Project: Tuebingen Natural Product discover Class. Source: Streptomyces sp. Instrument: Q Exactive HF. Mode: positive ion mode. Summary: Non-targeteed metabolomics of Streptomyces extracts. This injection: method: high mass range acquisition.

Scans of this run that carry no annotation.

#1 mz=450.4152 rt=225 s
74.097 100
219.053 15
57.070 12
107.871 3
178.789 3

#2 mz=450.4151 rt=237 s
74.097 100
219.055 16
57.071 12
303.341 6
319.303 4
168.006 3
110.086 3

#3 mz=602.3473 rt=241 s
329.140 100
259.062 69
276.065 69
293.120 37
258.055 35
310.122 26
218.852 23
284.142 22
328.141 19
311.130 17
292.116 16
55.935 16
346.142 15
303.334 10
273.078 10
90.948 9
256.076 9
302.152 8

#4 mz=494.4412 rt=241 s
74.097 100
219.085 24
57.070 11
303.334 11
105.015 7
335.350 7
380.312 6
341.266 6
465.958 6
66.893 5

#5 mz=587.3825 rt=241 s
331.178 100
313.168 57
295.157 12
243.090 4
303.339 4
587.383 4
354.196 4
241.111 4

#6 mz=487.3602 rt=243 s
487.359 100
74.097 56
219.109 21
219.083 9
303.332 8
57.071 5
287.316 4

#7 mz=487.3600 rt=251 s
487.359 100
74.097 92
219.105 16
219.079 13
302.196 7
345.725 6
341.007 5
140.181 5
141.000 5
89.902 4

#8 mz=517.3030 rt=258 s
189.005 100
303.110 52
203.021 49
174.990 48
287.114 45
199.026 44
185.011 40
269.105 39
285.099 35
215.057 27
219.057 24
217.037 24
201.041 20
130.999 18
267.089 17
170.995 15
177.005 14
173.010 13

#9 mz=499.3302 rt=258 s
269.142 100
287.153 86
305.163 15
251.132 8
499.330 7
219.142 5
74.097 5

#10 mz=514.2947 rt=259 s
266.095 100
284.107 54
285.115 50
267.104 32
55.935 24
151.977 18
90.948 17
245.047 17
264.080 12
259.063 11
251.073 10
255.067 10
71.930 10
72.937 10
457.223 9
269.081 8
155.987 7
131.987 7

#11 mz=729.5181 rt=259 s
287.152 100
269.142 86
499.330 60
219.088 36
305.164 25
303.337 8
251.129 7

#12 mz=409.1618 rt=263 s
409.162 100
219.046 17
219.073 13
303.332 9
159.852 6
199.227 6
103.998 6
126.121 6

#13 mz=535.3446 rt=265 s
535.344 100
219.056 14
219.082 13
161.145 4

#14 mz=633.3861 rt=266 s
345.158 100
363.168 60
218.269 48
361.152 30
343.141 24
189.005 22
303.328 14
201.042 13
341.127 11
345.201 11
174.989 8
173.010 7
62.043 7
257.105 7
158.995 7

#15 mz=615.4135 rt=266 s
345.194 100
327.184 53
219.093 16
309.173 12
615.411 9
303.319 6
291.163 5
329.120 4

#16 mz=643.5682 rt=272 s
304.299 100
91.055 27
212.237 19
58.066 10

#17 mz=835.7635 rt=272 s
304.299 100
91.055 26
212.237 16
58.066 9

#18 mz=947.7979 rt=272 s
304.299 100
91.055 28
212.237 19

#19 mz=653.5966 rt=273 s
304.299 100
91.055 34
212.237 21
58.066 12

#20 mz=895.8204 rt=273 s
304.299 100
91.055 26
212.237 18

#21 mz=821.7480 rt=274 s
304.299 100
91.055 31
212.237 18
58.066 12
303.323 4

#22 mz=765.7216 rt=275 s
304.299 100
91.055 31
212.237 20
58.066 10
219.052 4

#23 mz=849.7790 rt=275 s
304.299 100
91.055 27
212.237 18
305.303 12
219.069 9
303.341 5

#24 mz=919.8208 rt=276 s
304.300 100
91.055 27
212.237 20
219.056 10

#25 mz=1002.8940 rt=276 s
304.299 100
91.055 20
212.237 17
219.088 15
219.061 5
303.345 5
377.919 4
537.126 4
909.604 3
652.006 3
385.249 3
652.201 3

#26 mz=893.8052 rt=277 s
304.299 100
91.055 26
212.237 18
219.046 7

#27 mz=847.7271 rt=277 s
304.300 100
91.055 29
212.236 19
303.343 6
330.384 4
260.061 4
364.401 4
303.309 4
127.981 4
71.955 3

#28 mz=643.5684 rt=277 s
304.299 100
91.055 30
212.237 18
58.066 11
86.097 3

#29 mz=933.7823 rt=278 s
304.299 100
91.055 28
219.070 19
212.237 17
303.328 4
454.224 4

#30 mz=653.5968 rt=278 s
304.299 100
91.055 30
212.237 20
58.066 11
